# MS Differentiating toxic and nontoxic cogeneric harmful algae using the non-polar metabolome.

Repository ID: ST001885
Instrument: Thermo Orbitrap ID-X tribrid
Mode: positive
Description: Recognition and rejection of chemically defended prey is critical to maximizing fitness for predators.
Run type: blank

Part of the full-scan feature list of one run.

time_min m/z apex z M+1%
2.38 540.499 1.1e5 - -
2.38 645.466 1.1e5 - -
2.38 916.552 1.0e5 - -
2.38 440.410 8.3e4 - -
2.38 280.264 7.3e4 - -
2.38 755.656 7.2e4 - -
2.38 383.331 6.4e4 - -
2.39 863.523 4.2e5 1 43
2.39 501.376 4.0e5 - -
2.39 907.550 1.7e5 - -
2.39 475.376 1.5e5 - -
2.39 951.575 1.5e5 1 45
2.39 818.620 1.5e5 - -
2.39 730.488 1.4e5 - -
2.39 623.453 1.1e5 - -
2.40 719.491 4.9e5 - -
2.40 1021.806 4.6e5 1 66
2.40 651.536 4.2e5 1 43
2.40 1381.054 4.0e5 - -
2.40 555.402 3.5e5 - -
2.40 1378.080 2.9e5 1 61
2.40 437.193 2.7e5 - -
2.40 1719.257 2.7e5 1 100
2.40 413.307 2.5e5 - -
2.40 731.595 2.4e5 1 35
2.40 1354.117 2.2e5 - -
2.40 934.179 1.9e5 - -
2.40 392.314 1.9e5 - -
2.40 511.376 1.6e5 - -
2.40 433.376 1.6e5 - -
2.40 569.402 1.3e5 - -
2.40 318.240 1.3e5 - -
2.40 445.365 9.5e4 - -
2.40 559.433 9.4e4 - -
2.41 643.392 5.2e5 - -
2.41 669.547 5.2e5 1 38
2.41 373.311 5.2e5 1 27
2.41 357.281 4.6e5 - -
2.41 379.263 4.1e5 1 32
2.41 660.481 4.0e5 1 36
